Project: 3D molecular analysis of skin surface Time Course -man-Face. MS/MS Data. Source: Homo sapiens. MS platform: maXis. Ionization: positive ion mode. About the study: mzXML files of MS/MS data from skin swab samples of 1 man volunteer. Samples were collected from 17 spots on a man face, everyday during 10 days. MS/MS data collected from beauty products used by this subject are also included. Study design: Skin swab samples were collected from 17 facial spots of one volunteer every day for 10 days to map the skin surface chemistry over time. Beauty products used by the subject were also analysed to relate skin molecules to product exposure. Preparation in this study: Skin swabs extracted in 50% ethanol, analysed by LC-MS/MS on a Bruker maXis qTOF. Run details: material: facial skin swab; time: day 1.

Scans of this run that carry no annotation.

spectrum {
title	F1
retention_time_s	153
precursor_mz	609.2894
(249.167, 81) (307.109, 77) (452.513, 87) (482.679, 100) (511.713, 90) (529.207, 65) (532.986, 71) (565.730, 75) (601.240, 99) (602.598, 94)
(604.275, 74) (607.057, 67) (607.508, 81) (607.773, 83)
}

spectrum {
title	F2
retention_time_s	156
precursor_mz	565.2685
(127.987, 72) (130.087, 82) (186.807, 90) (265.159, 69) (321.077, 65) (432.174, 78) (438.199, 74) (459.743, 68) (523.622, 68) (524.720, 71)
(529.967, 100) (537.356, 69) (554.637, 74) (563.282, 71)
}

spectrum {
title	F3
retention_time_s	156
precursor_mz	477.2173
(127.088, 90) (145.019, 92) (210.822, 81) (224.107, 75) (275.152, 97) (386.160, 94) (405.250, 83) (416.266, 78) (426.442, 84) (456.174, 75)
(471.982, 75) (473.223, 98) (475.165, 81) (475.287, 100)
}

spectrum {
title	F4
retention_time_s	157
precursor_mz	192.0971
(95.917, 26) (102.049, 18) (103.055, 53) (112.037, 26) (119.045, 24) (120.081, 100) (125.984, 16) (131.042, 20) (134.058, 22) (135.051, 21)
(149.969, 22) (161.011, 26) (178.089, 7) (181.069, 18)
}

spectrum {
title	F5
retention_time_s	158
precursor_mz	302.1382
(115.049, 58) (132.079, 82) (159.092, 83) (159.110, 48) (160.093, 47) (170.060, 46) (172.122, 46) (183.118, 41) (203.020, 52) (209.111, 48)
(254.111, 43) (255.172, 54) (285.121, 100) (286.104, 45)
}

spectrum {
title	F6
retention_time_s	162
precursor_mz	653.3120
(253.017, 63) (321.130, 60) (326.171, 65) (403.121, 65) (442.706, 59) (467.195, 66) (512.208, 100) (605.263, 84) (619.284, 81) (643.669, 62)
(649.327, 59) (650.523, 84) (650.829, 75) (651.315, 75)
}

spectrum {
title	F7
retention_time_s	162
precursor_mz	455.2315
(133.088, 77) (170.967, 57) (208.203, 67) (267.097, 64) (279.148, 63) (305.165, 60) (330.159, 60) (361.667, 59) (368.149, 57) (383.267, 64)
(387.179, 100) (402.170, 87) (439.170, 61) (451.421, 81)
}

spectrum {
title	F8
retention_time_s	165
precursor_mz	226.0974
(120.081, 23) (130.901, 31) (149.010, 18) (155.081, 30) (165.093, 25) (181.165, 36) (185.103, 28) (193.163, 29) (205.056, 30) (209.163, 32)
(209.189, 30) (210.082, 40) (224.163, 26) (226.101, 100)
}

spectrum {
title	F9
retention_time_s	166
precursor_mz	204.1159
(74.928, 7) (79.927, 15) (82.915, 6) (96.091, 4) (112.107, 13) (144.000, 10) (158.045, 10) (158.120, 100) (159.125, 16) (162.008, 12)
(184.175, 14) (186.116, 25)
}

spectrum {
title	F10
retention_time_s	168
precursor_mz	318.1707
(84.866, 38) (115.051, 35) (142.131, 38) (143.077, 71) (144.078, 38) (185.126, 100) (188.076, 37) (203.141, 42) (228.069, 35) (244.131, 35)
(270.127, 39) (290.164, 35) (297.139, 36) (301.155, 51)
}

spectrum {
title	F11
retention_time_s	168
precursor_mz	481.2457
(110.070, 70) (137.056, 73) (147.044, 67) (204.125, 70) (227.108, 90) (277.120, 69) (279.041, 73) (310.993, 77) (315.117, 100) (379.206, 77)
(387.863, 76) (406.192, 86) (477.228, 69) (479.526, 69)
}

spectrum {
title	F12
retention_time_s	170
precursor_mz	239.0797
(106.958, 61) (120.083, 100) (121.041, 61) (127.038, 73) (131.131, 58) (149.908, 95) (166.168, 70) (181.087, 86) (198.940, 66) (202.077, 62)
(203.071, 91) (219.108, 64) (221.119, 69) (237.223, 70)
}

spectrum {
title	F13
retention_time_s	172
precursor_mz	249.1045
(91.902, 52) (97.993, 58) (106.964, 74) (128.066, 91) (142.081, 66) (145.072, 68) (149.129, 72) (157.062, 60) (158.093, 71) (191.125, 65)
(216.073, 57) (231.097, 68) (232.075, 68) (233.085, 100)
}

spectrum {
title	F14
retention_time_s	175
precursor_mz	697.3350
(155.086, 75) (209.165, 80) (498.112, 77) (569.845, 80) (592.947, 86) (595.586, 78) (603.466, 98) (625.300, 100) (639.660, 87) (643.911, 78)
(647.091, 89) (692.731, 83) (694.099, 95) (694.713, 83)
}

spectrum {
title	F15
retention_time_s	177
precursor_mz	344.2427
(108.019, 36) (179.916, 37) (181.051, 76) (185.164, 100) (193.050, 35) (211.139, 75) (213.164, 64) (215.155, 34) (309.667, 41) (335.752, 37)
(338.199, 40) (338.686, 37) (342.249, 36) (344.248, 79)
}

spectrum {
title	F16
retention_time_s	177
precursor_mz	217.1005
(86.958, 47) (111.041, 51) (111.087, 53) (112.962, 55) (126.915, 55) (129.061, 52) (143.117, 53) (171.066, 45) (173.080, 100) (174.088, 45)
(193.064, 70) (201.074, 54) (215.108, 45) (215.199, 63)
}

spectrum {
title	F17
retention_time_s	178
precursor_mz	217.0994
(109.101, 53) (111.045, 45) (120.081, 46) (129.054, 62) (132.003, 71) (135.083, 46) (143.067, 47) (167.021, 53) (173.082, 100) (174.086, 53)
(196.143, 45) (209.082, 57) (215.050, 47) (215.094, 41)
}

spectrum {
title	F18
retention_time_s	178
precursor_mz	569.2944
(235.117, 79) (385.183, 75) (437.740, 85) (445.730, 85) (455.005, 82) (495.539, 79) (500.256, 100) (520.820, 91) (529.564, 76) (561.935, 85)
(562.242, 85) (564.429, 94) (566.292, 94) (567.521, 78)
}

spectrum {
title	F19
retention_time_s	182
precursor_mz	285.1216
(103.083, 39) (123.041, 42) (184.992, 39) (193.086, 43) (198.096, 40) (200.155, 39) (239.206, 48) (243.236, 100) (247.163, 48) (249.057, 46)
(249.157, 43) (258.169, 39) (283.117, 50) (283.153, 44)
}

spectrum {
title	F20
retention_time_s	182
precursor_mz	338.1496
(120.078, 60) (133.087, 100) (136.035, 54) (144.119, 53) (173.079, 53) (210.160, 52) (214.158, 56) (242.049, 55) (244.116, 54) (260.117, 62)
(291.138, 63) (293.026, 53) (322.233, 55) (323.180, 55)
}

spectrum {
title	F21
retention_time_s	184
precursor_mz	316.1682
(105.036, 93) (128.059, 100) (141.091, 85) (142.941, 81) (159.090, 83) (194.996, 85) (206.091, 83) (207.156, 89) (225.109, 74) (226.787, 83)
(256.257, 93) (283.176, 78) (301.098, 81) (307.172, 76)
}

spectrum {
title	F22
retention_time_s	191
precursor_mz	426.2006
(145.014, 43) (242.002, 43) (247.138, 52) (250.951, 49) (295.340, 51) (329.139, 44) (360.177, 49) (390.175, 62) (391.233, 56) (407.689, 52)
(415.239, 61) (415.723, 49) (423.250, 100) (424.188, 46)
}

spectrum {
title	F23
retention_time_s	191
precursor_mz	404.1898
(103.051, 35) (133.096, 33) (185.115, 100) (196.101, 34) (217.095, 29) (237.089, 31) (249.160, 32) (263.165, 34) (293.002, 36) (294.076, 31)
(329.129, 44) (349.176, 37) (401.184, 30) (402.158, 63)
}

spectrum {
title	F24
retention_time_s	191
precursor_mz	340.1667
(120.083, 81) (121.099, 98) (177.112, 80) (199.122, 90) (201.065, 90) (249.097, 80) (257.153, 76) (269.104, 80) (286.070, 83) (297.043, 95)
(319.115, 95) (329.884, 100) (331.675, 93) (333.697, 78)
}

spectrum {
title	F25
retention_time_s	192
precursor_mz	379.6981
(120.076, 59) (142.128, 76) (150.064, 62) (177.113, 59) (220.155, 88) (247.138, 78) (252.122, 57) (305.381, 67) (307.161, 66) (318.673, 62)
(363.087, 57) (363.144, 74) (371.195, 100) (377.164, 66)
}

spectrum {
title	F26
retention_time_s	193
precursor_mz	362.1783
(144.076, 64) (153.023, 58) (166.091, 56) (177.110, 63) (188.074, 56) (217.065, 56) (228.962, 59) (241.136, 76) (257.028, 63) (301.097, 83)
(352.202, 78) (359.724, 62) (360.165, 100) (360.660, 71)
}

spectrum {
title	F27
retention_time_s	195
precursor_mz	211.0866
(87.881, 98) (109.928, 68) (121.102, 70) (125.098, 100) (131.085, 73) (135.113, 77) (138.043, 73) (151.075, 79) (157.045, 91) (177.058, 98)
(192.069, 84) (196.126, 79) (209.085, 82) (209.154, 89)
}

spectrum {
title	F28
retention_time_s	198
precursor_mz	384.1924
(130.048, 51) (130.071, 64) (188.099, 64) (189.044, 53) (305.075, 67) (323.921, 61) (326.369, 55) (327.149, 52) (357.195, 48) (378.187, 53)
(381.208, 68) (381.970, 67) (382.185, 100) (382.681, 56)
}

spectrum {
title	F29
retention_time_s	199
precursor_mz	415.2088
(120.081, 68) (208.091, 62) (221.140, 83) (228.183, 60) (230.112, 60) (245.189, 100) (261.129, 61) (274.139, 60) (296.142, 63) (329.208, 64)
(359.826, 64) (371.211, 80) (393.205, 82) (395.742, 66)
}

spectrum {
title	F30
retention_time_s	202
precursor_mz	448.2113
(136.070, 76) (137.063, 57) (208.100, 71) (218.108, 76) (252.125, 93) (261.126, 59) (274.136, 69) (285.158, 79) (331.168, 50) (340.704, 51)
(393.208, 61) (437.235, 100) (445.224, 76) (445.717, 72)
}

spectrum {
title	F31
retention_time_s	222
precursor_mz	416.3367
(191.059, 69) (209.152, 69) (210.117, 70) (229.795, 69) (241.118, 69) (255.102, 67) (303.770, 63) (330.217, 63) (344.120, 66) (345.216, 64)
(355.194, 77) (381.245, 69) (401.241, 64) (414.222, 100)
}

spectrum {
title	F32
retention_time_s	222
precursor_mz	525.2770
(133.087, 69) (195.121, 81) (232.117, 71) (239.156, 81) (252.126, 83) (261.795, 71) (271.106, 94) (285.172, 83) (490.974, 75) (492.271, 71)
(503.293, 100) (503.607, 74) (518.951, 68) (522.611, 67)
}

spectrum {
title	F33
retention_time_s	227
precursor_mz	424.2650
(119.080, 82) (120.040, 91) (223.151, 74) (246.129, 74) (264.902, 74) (279.118, 100) (284.158, 72) (297.054, 72) (301.060, 81) (306.175, 72)
(313.973, 68) (406.272, 75) (409.206, 75) (409.355, 98)
}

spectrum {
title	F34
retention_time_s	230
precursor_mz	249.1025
(137.163, 45) (153.022, 8) (169.959, 47) (182.039, 34) (191.097, 72) (206.146, 64) (210.151, 42) (227.063, 86) (229.218, 100) (247.121, 59)
}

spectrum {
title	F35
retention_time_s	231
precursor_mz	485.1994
(121.102, 90) (267.119, 73) (297.129, 79) (349.180, 100) (350.017, 90) (389.193, 84) (399.162, 81) (403.752, 84) (409.201, 71) (466.570, 90)
(476.958, 76) (482.490, 73) (483.201, 73) (483.290, 86)
}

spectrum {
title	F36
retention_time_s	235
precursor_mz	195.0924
(111.079, 21) (128.093, 21) (135.052, 100) (136.045, 33) (159.965, 24) (165.054, 15) (169.119, 27) (173.068, 25) (173.986, 16) (176.011, 27)
(177.095, 22) (177.784, 7) (178.185, 37) (193.094, 26)
}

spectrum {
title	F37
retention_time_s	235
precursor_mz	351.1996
(157.103, 70) (158.100, 82) (164.934, 66) (175.082, 49) (199.024, 41) (211.125, 44) (241.109, 56) (267.159, 45) (289.098, 54) (300.908, 48)
(334.968, 42) (349.172, 89) (349.197, 100) (349.292, 65)
}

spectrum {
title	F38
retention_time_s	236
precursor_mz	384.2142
(102.869, 73) (116.070, 83) (123.042, 81) (156.075, 79) (161.965, 85) (238.099, 87) (274.186, 85) (277.193, 73) (291.160, 100) (307.155, 77)
(319.218, 79) (340.106, 94) (357.212, 87) (382.231, 88)
}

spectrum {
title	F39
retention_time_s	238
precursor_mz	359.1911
(111.863, 53) (151.039, 39) (192.086, 40) (203.052, 56) (237.096, 40) (261.200, 42) (270.193, 44) (277.077, 55) (293.184, 100) (315.930, 52)
(321.127, 56) (340.124, 43) (357.134, 40) (357.230, 54)
}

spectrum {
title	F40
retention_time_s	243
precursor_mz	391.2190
(203.132, 69) (206.944, 48) (213.110, 43) (218.134, 49) (227.119, 44) (231.129, 45) (245.134, 60) (265.158, 51) (285.182, 44) (320.150, 48)
(355.211, 100) (365.138, 46) (373.217, 81) (391.214, 82)
}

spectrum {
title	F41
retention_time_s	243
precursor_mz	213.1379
(81.911, 52) (99.053, 52) (123.081, 77) (125.989, 50) (135.118, 44) (154.928, 58) (169.985, 77) (173.905, 48) (175.030, 42) (177.127, 58)
(179.071, 100) (193.158, 73) (195.135, 69) (197.023, 89)
}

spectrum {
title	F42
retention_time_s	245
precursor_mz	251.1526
(124.033, 46) (133.094, 44) (144.997, 39) (153.990, 41) (189.165, 43) (193.836, 36) (208.094, 38) (212.063, 59) (221.114, 43) (223.146, 47)
(231.136, 39) (233.150, 38) (234.202, 49) (249.147, 100)
}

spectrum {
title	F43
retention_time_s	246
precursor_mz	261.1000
(81.921, 9) (129.054, 81) (219.020, 72) (225.004, 80) (236.958, 76) (242.089, 100) (243.168, 98) (259.113, 65) (259.136, 50) (259.213, 57)
}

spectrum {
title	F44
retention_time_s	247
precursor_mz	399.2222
(121.065, 70) (163.936, 83) (185.135, 100) (209.048, 76) (227.102, 93) (271.198, 76) (328.209, 89) (329.126, 89) (332.231, 76) (332.993, 87)
(339.926, 83) (368.722, 89) (379.311, 72) (397.174, 94)
}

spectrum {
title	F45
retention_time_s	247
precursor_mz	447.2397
(115.047, 69) (121.041, 68) (122.021, 68) (173.115, 71) (211.096, 72) (229.213, 66) (246.110, 75) (275.112, 69) (294.176, 100) (311.228, 96)
(351.221, 71) (377.190, 79) (394.263, 69) (401.221, 71)
}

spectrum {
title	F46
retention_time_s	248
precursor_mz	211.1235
(105.935, 100) (122.105, 98) (149.034, 62) (171.027, 74) (173.097, 88) (175.140, 68)
}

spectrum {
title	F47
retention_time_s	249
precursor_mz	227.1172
(76.097, 21) (100.954, 35) (123.079, 49) (127.969, 38) (131.104, 57) (161.912, 49) (163.939, 52) (167.111, 16) (168.165, 56) (188.930, 30)
(191.178, 43) (206.941, 100) (209.186, 40) (222.881, 36)
}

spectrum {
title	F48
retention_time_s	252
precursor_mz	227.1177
(111.985, 62) (117.089, 54) (139.150, 53) (157.970, 54) (160.108, 54) (163.150, 53) (165.128, 67) (180.167, 54) (181.026, 65) (184.124, 63)
(191.166, 56) (208.180, 68) (216.941, 100) (225.098, 79)
}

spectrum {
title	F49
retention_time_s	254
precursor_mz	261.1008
(110.972, 52) (141.058, 74) (157.130, 43) (161.104, 74) (193.077, 72) (197.116, 91) (205.135, 69) (218.084, 83) (222.109, 88) (230.936, 33)
(243.227, 47) (245.157, 69) (259.113, 64) (259.196, 100)
}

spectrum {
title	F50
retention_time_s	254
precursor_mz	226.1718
(109.028, 79) (123.121, 100) (144.107, 62) (149.129, 60) (164.926, 79) (169.010, 81) (180.178, 91) (186.949, 70) (208.172, 79) (224.231, 87)
}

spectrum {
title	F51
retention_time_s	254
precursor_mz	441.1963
(109.105, 77) (123.046, 93) (149.071, 98) (165.049, 60) (196.042, 72) (227.129, 60) (260.978, 100) (263.017, 65) (320.213, 75) (332.811, 57)
(372.231, 67) (438.223, 73) (439.182, 55) (439.237, 73)
}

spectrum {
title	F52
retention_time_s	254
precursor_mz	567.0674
(167.088, 49) (221.137, 53) (235.791, 50) (243.149, 100) (245.143, 45) (250.119, 40) (252.157, 44) (254.126, 43) (354.196, 47) (371.149, 41)
(371.248, 55) (500.950, 41) (528.354, 47) (543.174, 52)
}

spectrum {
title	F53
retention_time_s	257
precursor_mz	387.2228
(93.069, 44) (119.045, 54) (143.103, 35) (207.107, 40) (249.041, 37) (258.207, 35) (273.007, 51) (293.183, 37) (309.160, 36) (313.201, 31)
(357.165, 31) (368.164, 32) (385.159, 31) (385.262, 100)
}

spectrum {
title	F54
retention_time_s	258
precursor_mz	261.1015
(119.065, 52) (121.041, 46) (121.091, 100) (139.065, 63) (199.232, 68) (221.072, 60) (227.843, 52) (238.157, 100) (241.198, 60) (243.162, 72)
(243.218, 62) (259.110, 75) (259.132, 51) (259.302, 65)
}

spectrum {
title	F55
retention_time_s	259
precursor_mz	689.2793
(218.131, 72) (301.222, 70) (349.195, 72) (399.194, 67) (429.164, 72) (460.823, 67) (498.161, 75) (509.243, 75) (544.317, 97) (554.210, 67)
(595.169, 74) (609.309, 82) (685.152, 70) (687.013, 100)
}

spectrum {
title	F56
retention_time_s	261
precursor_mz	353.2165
(165.095, 69) (166.125, 67) (169.052, 60) (175.122, 64) (207.010, 69) (242.111, 56) (265.207, 76) (299.012, 67) (303.084, 60) (315.191, 61)
(337.165, 73) (346.711, 61) (351.205, 83) (351.211, 100)
}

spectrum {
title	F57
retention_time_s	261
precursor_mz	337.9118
(95.060, 65) (183.099, 65) (209.154, 65) (226.185, 71) (232.193, 65) (237.074, 74) (257.179, 62) (267.302, 87) (282.085, 99) (292.107, 62)
(297.194, 79) (319.168, 69) (322.155, 62) (335.176, 100)
}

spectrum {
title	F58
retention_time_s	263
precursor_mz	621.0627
(175.117, 71) (186.060, 61) (305.176, 60) (310.239, 60) (395.236, 60) (412.890, 76) (415.194, 60) (439.162, 63) (485.126, 68) (487.140, 64)
(513.262, 72) (607.930, 100) (616.577, 68) (617.077, 81)
}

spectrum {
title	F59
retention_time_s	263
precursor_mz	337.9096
(159.052, 57) (179.100, 68) (246.194, 66) (257.971, 54) (278.191, 74) (294.305, 100) (295.231, 57) (311.182, 66) (317.205, 51) (318.184, 74)
(335.212, 69) (335.257, 56) (336.192, 59) (336.292, 57)
}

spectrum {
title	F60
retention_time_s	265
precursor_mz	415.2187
(100.058, 92) (121.101, 88) (125.096, 94) (146.027, 90) (166.020, 88) (171.093, 90) (173.105, 90) (223.014, 80) (255.149, 80) (324.101, 96)
(358.743, 84) (360.125, 82) (373.877, 86) (413.302, 100)
}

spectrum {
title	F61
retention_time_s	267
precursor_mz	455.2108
(155.079, 21) (167.098, 17) (215.123, 16) (239.125, 100) (240.128, 18) (240.154, 25) (243.258, 20) (246.147, 18) (334.087, 16) (340.333, 18)
(411.245, 18) (417.915, 22) (452.343, 17) (453.212, 20)
}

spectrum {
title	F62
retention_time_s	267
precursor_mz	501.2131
(110.103, 96) (187.060, 73) (216.146, 85) (241.065, 67) (287.135, 78) (303.898, 73) (312.191, 81) (324.237, 70) (339.918, 97) (358.061, 69)
(426.368, 67) (463.501, 75) (483.890, 75) (499.225, 100)
}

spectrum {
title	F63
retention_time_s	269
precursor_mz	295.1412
(123.118, 35) (151.126, 31) (158.964, 28) (171.133, 30) (209.094, 35) (221.122, 47) (229.101, 30) (232.020, 28) (241.083, 31) (266.138, 29)
(279.200, 28) (293.131, 47) (293.174, 100) (293.206, 45)
}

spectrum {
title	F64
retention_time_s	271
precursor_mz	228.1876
(95.915, 48) (99.043, 42) (102.095, 50) (109.097, 46) (135.113, 52) (153.129, 44) (175.151, 46) (195.152, 45) (206.938, 70) (211.175, 100)
(211.200, 46) (216.944, 54) (217.042, 49) (223.071, 47)
}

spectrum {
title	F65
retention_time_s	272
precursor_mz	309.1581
(111.010, 33) (171.105, 80) (203.173, 65) (227.039, 29) (250.167, 63) (263.237, 88) (267.158, 39) (273.184, 57) (275.198, 75) (289.104, 73)
(289.185, 67) (290.205, 86) (307.154, 73) (309.156, 100)
}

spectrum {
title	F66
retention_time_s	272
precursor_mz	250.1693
(105.067, 40) (107.090, 54) (142.988, 62) (147.111, 40) (147.986, 75) (149.110, 73) (187.125, 62) (191.188, 75) (193.083, 100) (206.935, 70)
(209.114, 52) (210.085, 86) (229.960, 73) (235.196, 75)
}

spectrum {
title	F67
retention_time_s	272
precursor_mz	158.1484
(97.969, 100) (102.085, 56) (116.059, 64) (116.972, 57) (129.101, 52) (141.955, 50)
}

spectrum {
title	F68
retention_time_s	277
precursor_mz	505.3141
(138.088, 52) (176.140, 48) (239.125, 67) (241.192, 49) (247.125, 49) (261.116, 51) (281.129, 61) (352.876, 54) (433.374, 56) (473.045, 59)
(491.590, 100) (494.263, 51) (501.868, 85) (503.309, 60)
}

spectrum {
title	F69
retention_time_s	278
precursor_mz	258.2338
(93.075, 82) (94.074, 88) (99.913, 79) (103.077, 78) (141.998, 79) (145.122, 70) (167.142, 61) (176.179, 76) (194.910, 63) (215.031, 82)
(226.110, 81) (233.049, 63) (247.842, 78) (256.266, 100)
}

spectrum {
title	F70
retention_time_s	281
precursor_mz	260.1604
(134.088, 100) (178.988, 59) (191.105, 80) (193.055, 71) (195.107, 39) (197.044, 71) (209.039, 66) (211.755, 87) (221.036, 34) (222.991, 69)
(225.130, 46) (232.776, 61) (250.123, 80)
}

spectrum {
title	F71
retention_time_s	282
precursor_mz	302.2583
(107.071, 7) (137.063, 10) (183.175, 7) (190.089, 7) (200.203, 16) (219.132, 6) (224.238, 7) (236.237, 25) (249.216, 12) (259.129, 9)
(266.247, 100) (267.253, 27) (284.259, 19) (285.263, 7)
}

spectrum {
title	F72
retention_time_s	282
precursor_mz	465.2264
(161.021, 100) (179.135, 90) (227.135, 69) (236.211, 60) (275.083, 58) (286.117, 58) (332.808, 60) (351.259, 65) (379.203, 63) (418.136, 63)
(427.232, 92) (451.282, 61) (463.232, 94) (463.271, 69)
}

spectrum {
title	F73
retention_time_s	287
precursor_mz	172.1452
(128.111, 37) (132.008, 100) (147.001, 34) (151.053, 25) (153.093, 23) (154.116, 44) (156.137, 41)
}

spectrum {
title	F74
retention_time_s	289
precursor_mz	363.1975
(197.117, 48) (262.215, 51) (278.895, 39) (303.985, 40) (306.221, 59) (307.151, 62) (307.268, 45) (311.239, 43) (326.071, 45) (331.263, 40)
(333.022, 40) (360.748, 45) (361.194, 100) (361.334, 40)
}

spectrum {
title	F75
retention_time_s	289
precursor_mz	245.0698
(133.968, 82) (151.156, 84) (205.127, 82) (206.083, 100) (207.136, 78) (213.078, 68) (221.223, 42) (225.064, 12) (229.038, 50) (229.179, 64)
(229.221, 68) (243.221, 68)
}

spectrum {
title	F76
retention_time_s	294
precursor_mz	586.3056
(162.931, 55) (171.145, 100) (209.074, 63) (240.071, 80) (243.115, 61) (265.145, 81) (294.176, 59) (393.275, 63) (431.301, 62) (476.289, 59)
(551.332, 66) (575.323, 72) (583.310, 61) (583.506, 70)
}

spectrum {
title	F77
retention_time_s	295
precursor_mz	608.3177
(95.085, 34) (171.135, 51) (228.117, 34) (239.159, 36) (244.122, 37) (283.179, 34) (287.155, 37) (289.135, 34) (294.241, 100) (303.208, 36)
(379.214, 34) (413.250, 34) (428.874, 34) (586.360, 32)
}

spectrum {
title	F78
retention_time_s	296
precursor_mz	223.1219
(128.997, 73) (144.000, 100) (177.066, 59) (181.063, 88) (183.007, 61) (200.081, 47) (220.992, 33)
}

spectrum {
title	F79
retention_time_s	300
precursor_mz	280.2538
(105.069, 100) (110.068, 85) (123.066, 83) (138.100, 65) (147.073, 77) (152.955, 82) (163.198, 97) (175.167, 78) (190.995, 9) (204.945, 69)
(248.231, 58) (265.146, 66) (277.717, 34) (278.255, 60)
}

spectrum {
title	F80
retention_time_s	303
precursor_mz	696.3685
(129.094, 86) (162.936, 93) (173.076, 95) (184.994, 100) (229.016, 86) (262.146, 78) (277.172, 78) (349.180, 92) (365.236, 88) (553.308, 78)
(576.282, 85) (602.298, 78) (686.401, 81) (693.920, 88)
}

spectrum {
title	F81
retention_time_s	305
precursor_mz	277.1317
(132.099, 91) (171.905, 80) (176.050, 75) (182.983, 72) (193.102, 100) (207.107, 95) (215.178, 72) (222.118, 72) (229.809, 83) (254.086, 84)
(256.168, 78) (265.074, 75) (274.113, 70) (275.261, 72)
}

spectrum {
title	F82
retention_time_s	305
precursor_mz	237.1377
(105.034, 48) (150.064, 34) (194.133, 52) (195.199, 24) (199.109, 100) (211.032, 66) (234.217, 60) (235.129, 33) (235.163, 46)
}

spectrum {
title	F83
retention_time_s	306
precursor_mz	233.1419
(122.969, 100) (144.002, 73) (156.981, 50) (167.168, 63) (169.124, 60) (171.042, 54) (187.135, 100) (216.035, 94)
}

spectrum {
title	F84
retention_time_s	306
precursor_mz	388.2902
(145.050, 74) (148.115, 89) (155.141, 57) (157.078, 100) (277.149, 68) (284.262, 64) (291.907, 62) (303.205, 96) (311.214, 72) (315.173, 72)
(349.005, 72) (351.225, 87) (372.120, 87) (386.180, 87)
}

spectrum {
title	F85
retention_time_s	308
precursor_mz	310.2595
(157.033, 69) (169.098, 65) (193.099, 84) (198.118, 75) (223.142, 65) (247.169, 67) (251.165, 86) (262.227, 80) (265.184, 75) (291.240, 100)
(295.228, 86) (308.134, 90) (308.221, 82) (308.241, 71)
}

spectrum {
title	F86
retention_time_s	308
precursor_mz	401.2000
(116.067, 98) (189.102, 98) (235.834, 72) (251.263, 76) (257.201, 66) (282.713, 78) (285.135, 94) (363.167, 68) (363.247, 66) (372.235, 100)
(373.199, 88) (375.043, 98) (391.170, 72) (398.701, 98)
}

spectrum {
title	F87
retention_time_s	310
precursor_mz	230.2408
(86.965, 73) (121.115, 56) (128.957, 42) (148.969, 43) (168.000, 75) (180.870, 68) (183.096, 53) (186.948, 32) (192.050, 23) (199.027, 56)
(206.946, 43) (228.262, 100)
}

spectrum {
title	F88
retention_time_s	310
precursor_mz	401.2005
(161.021, 100) (190.162, 69) (197.192, 83) (276.166, 92) (282.242, 83) (283.246, 79) (285.128, 79) (341.152, 85) (342.119, 69) (378.206, 77)
(383.329, 100) (391.831, 73) (399.194, 83) (399.229, 77)
}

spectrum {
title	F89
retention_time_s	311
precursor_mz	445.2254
(121.069, 88) (126.049, 68) (133.085, 82) (228.104, 68) (287.138, 70) (291.165, 77) (331.244, 70) (375.216, 100) (375.247, 77) (406.251, 71)
(410.301, 82) (426.244, 88) (427.282, 96) (442.223, 80)
}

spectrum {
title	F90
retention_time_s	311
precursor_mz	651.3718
(153.201, 94) (207.035, 74) (237.119, 67) (308.184, 91) (373.130, 80) (393.263, 64) (459.153, 62) (493.136, 92) (566.628, 100) (582.121, 65)
(596.388, 71) (596.426, 79) (644.532, 64) (649.366, 80)
}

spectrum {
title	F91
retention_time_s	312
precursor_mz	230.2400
(105.054, 51) (109.103, 57) (118.945, 48) (135.013, 37) (163.936, 46) (174.101, 67) (195.174, 43) (206.952, 39) (207.938, 44) (212.239, 54)
(213.026, 13) (218.934, 43) (227.213, 23) (228.263, 100)
}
